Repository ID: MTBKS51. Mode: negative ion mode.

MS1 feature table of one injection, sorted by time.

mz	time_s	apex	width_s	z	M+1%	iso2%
118.933	799	1.6e1	9	-	-	-
102.933	799	1.1e1	5	-	-	-
137.011	800	2.5e1	21	-	-	-
274.795	800	1.3e1	7	-	-	-
144.926	800	3.9e1	17	-	-	-
145.932	800	1.2e1	8	-	-	-
206.982	801	1.0e1	3	-	-	-
113.934	801	1.2e1	5	-	-	-
299.262	802	1.1e1	6	-	-	-
206.976	802	9.1e0	4	-	-	-
485.287	802	8.2e1	8	-	-	-
137.014	802	2.6e1	11	-	-	-
710.507	802	1.3e1	4	-	-	-
477.197	802	1.0e1	3	-	-	-
102.947	803	2.8e1	8	-	-	-
114.937	803	2.6e1	21	-	-	-
311.172	803	1.7e1	7	-	-	-
142.949	803	1.1e1	3	-	-	-
709.490	804	3.0e1	6	-	-	-
200.864	804	2.2e1	4	-	-	-
641.446	804	1.5e1	4	-	-	-
201.868	806	1.3e1	5	-	-	-
123.906	806	9.4e0	5	-	-	-
272.801	807	1.6e1	13	-	-	-
112.987	808	1.7e1	12	-	-	-
172.872	808	1.3e1	3	-	-	-
476.197	808	9.1e0	5	-	-	-
144.929	809	4.1e1	9	-	-	-
216.861	809	1.8e1	7	-	-	-
101.939	809	1.7e1	4	-	-	-
172.865	809	1.0e1	5	-	-	-
710.499	810	1.5e1	4	-	-	-
270.867	810	1.1e1	4	-	-	-
118.933	811	1.7e1	7	-	-	-
321.230	811	8.9e0	4	-	-	-
176.864	811	9.1e0	5	-	-	-
125.933	812	3.5e1	19	-	-	-
173.873	812	9.1e0	4	-	-	-
102.944	813	2.6e1	7	-	-	-
486.295	813	3.5e1	14	-	-	-
183.864	813	8.9e0	5	-	-	-
199.852	814	3.5e1	7	-	-	-
174.871	814	2.4e1	18	-	-	-
146.930	816	1.0e1	5	-	-	-
117.930	817	4.8e1	8	-	-	-
112.986	818	1.5e1	4	-	-	-
118.933	819	1.7e1	8	-	-	-
113.934	819	1.4e1	3	-	-	-
486.291	819	3.7e1	8	-	-	-
685.497	819	2.6e1	11	-	-	-
134.895	819	2.2e1	5	-	-	-
136.895	819	1.2e1	7	-	-	-
137.011	820	2.2e1	7	-	-	-
172.873	820	1.5e1	4	-	-	-
290.789	820	1.3e1	6	-	-	-
697.473	821	1.8e1	4	-	-	-
172.864	821	1.4e1	4	-	-	-
274.795	821	1.1e1	4	-	-	-
311.183	822	1.0e1	4	-	-	-
101.935	823	2.3e1	2	-	-	-
114.938	823	2.2e1	9	-	-	-
125.932	823	3.4e1	26	-	-	-
137.015	823	2.5e1	7	-	-	-
925.231	823	1.1e1	3	-	-	-
710.498	824	1.9e1	5	-	-	-
216.859	825	2.1e1	6	-	-	-
126.934	825	1.0e1	3	-	-	-
709.493	826	3.8e1	3	1	40	-
112.990	826	1.4e1	9	-	-	-
686.496	826	9.6e0	3	-	-	-
199.856	827	4.0e1	20	-	-	-
102.946	827	2.9e1	6	-	-	-
325.198	827	1.9e1	3	-	-	-
184.868	827	1.3e1	4	-	-	-
200.865	828	2.7e1	4	-	-	-
486.291	828	2.3e1	3	-	-	-
113.930	829	1.8e1	7	-	-	-
201.861	829	1.1e1	3	-	-	-
175.871	829	8.1e0	4	-	-	-
176.863	830	1.0e1	4	-	-	-
451.331	830	2.3e1	6	-	-	-
137.011	830	2.3e1	9	-	-	-
101.935	830	1.7e1	4	-	-	-
172.868	830	1.5e1	3	-	-	-
641.429	831	2.0e1	4	-	-	-
118.930	831	1.9e1	8	-	-	-
136.898	831	1.4e1	14	-	-	-
709.490	832	3.7e1	9	-	-	-
114.934	833	2.1e1	5	-	-	-
174.866	833	1.7e1	5	-	-	-
710.502	833	1.8e1	5	-	-	-
128.928	833	8.7e0	3	-	-	-
274.794	834	1.4e1	6	-	-	-
486.297	834	3.1e1	6	-	-	-
325.197	835	1.6e1	7	-	-	-
172.868	835	1.9e1	4	-	-	-
113.932	836	2.1e1	8	-	-	-
200.861	838	3.6e1	18	-	-	-
685.478	838	2.7e1	8	-	-	-
117.931	839	6.0e1	47	-	-	-
683.483	840	2.8e1	10	-	-	-
134.895	840	2.6e1	5	-	-	-
710.495	840	2.3e1	7	-	-	-
176.868	840	1.5e1	8	-	-	-
102.945	840	1.8e1	6	-	-	-
118.930	841	2.0e1	6	-	-	-
290.791	841	1.1e1	3	-	-	-
136.895	841	9.2e0	4	-	-	-
134.898	841	2.6e1	27	-	-	-
137.014	841	2.5e1	5	-	-	-
737.424	842	8.1e0	6	-	-	-
123.908	843	1.0e1	7	-	-	-
486.287	845	1.8e1	5	-	-	-
102.932	846	1.8e1	3	-	-	-
118.934	846	2.2e1	11	-	-	-
272.794	846	1.7e1	9	-	-	-
710.487	847	2.1e1	4	-	-	-
187.855	847	1.0e1	5	-	-	-
216.853	848	2.2e1	4	-	-	-
102.939	848	2.1e1	11	-	-	-
113.930	849	2.1e1	4	-	-	-
112.987	850	2.0e1	24	-	-	-
137.011	850	2.0e1	9	-	-	-
142.946	850	9.1e0	4	-	-	-
144.927	851	5.6e1	27	-	-	-
685.490	851	2.9e1	20	-	-	-
683.490	852	3.6e1	6	-	-	-
134.896	852	2.5e1	5	-	-	-
137.016	852	2.2e1	4	-	-	-
183.017	852	1.2e1	4	-	-	-
136.894	852	1.1e1	2	-	-	-
216.858	853	2.3e1	4	-	-	-
125.933	853	4.1e1	13	-	-	-
200.857	854	2.8e1	7	-	-	-
112.992	856	2.0e1	5	-	-	-
197.862	856	1.2e1	7	-	-	-
325.183	856	1.5e1	7	-	-	-
113.931	857	1.7e1	3	-	-	-
274.793	859	1.7e1	5	-	-	-
572.438	859	1.2e1	8	-	-	-
134.898	859	2.5e1	7	-	-	-
201.865	860	1.3e1	8	-	-	-
709.486	861	4.2e1	10	-	-	-
216.860	861	1.7e1	5	-	-	-
709.500	861	4.5e1	5	-	-	-
176.864	861	1.7e1	11	-	-	-
272.798	861	1.4e1	11	-	-	-
200.864	862	4.2e1	22	-	-	-
102.937	864	2.0e1	9	-	-	-
118.934	864	3.1e1	3	-	-	-
299.271	864	8.1e0	3	-	-	-
174.868	866	2.2e1	7	-	-	-
757.466	866	8.1e0	5	-	-	-
686.504	866	1.5e1	7	-	-	-
201.860	867	1.5e1	4	-	-	-
114.938	868	2.9e1	24	-	-	-
137.013	868	2.0e1	25	-	-	-
710.484	868	2.0e1	9	-	-	-
197.863	868	9.1e0	3	-	-	-
272.793	869	1.8e1	3	-	-	-
169.883	869	1.3e1	4	-	-	-
183.865	869	1.0e1	6	-	-	-
353.213	869	1.6e1	3	-	-	-
199.855	870	4.8e1	18	-	-	-
325.191	870	2.4e1	10	-	-	-
447.249	870	1.2e1	6	-	-	-
216.860	872	2.4e1	15	-	-	-
486.297	872	1.1e1	5	-	-	-
146.940	872	8.2e0	4	-	-	-
485.284	872	3.6e1	9	-	-	-
136.896	872	1.3e1	8	-	-	-
683.495	873	3.8e1	5	-	-	-
118.932	873	2.3e1	6	-	-	-
184.869	873	1.2e1	4	-	-	-
283.788	873	1.0e1	6	-	-	-
451.340	874	2.8e1	11	-	-	-
697.501	874	2.5e1	5	-	-	-
113.929	874	2.4e1	15	-	-	-
763.566	874	1.2e1	5	-	-	-
710.496	875	2.7e1	7	-	-	-
201.863	875	1.3e1	4	-	-	-
329.136	875	1.6e1	3	-	-	-
485.293	876	4.1e1	4	-	-	-
641.399	876	1.0e1	5	-	-	-
901.686	877	1.1e1	6	-	-	-
685.483	877	3.3e1	4	-	-	-
655.429	878	3.6e1	4	-	-	-
118.929	878	1.6e1	4	-	-	-
176.868	879	1.6e1	5	-	-	-
169.882	879	1.0e1	4	-	-	-
192.930	879	9.1e0	2	-	-	-
199.854	879	5.4e1	4	-	-	-
114.942	879	3.1e1	7	-	-	-
711.484	879	1.5e1	6	-	-	-
683.478	880	2.9e1	4	-	-	-
125.932	880	3.6e1	23	-	-	-
137.009	880	1.4e1	4	-	-	-
145.928	880	1.2e1	3	-	-	-
142.938	881	1.4e1	6	-	-	-
447.253	881	1.1e1	6	-	-	-
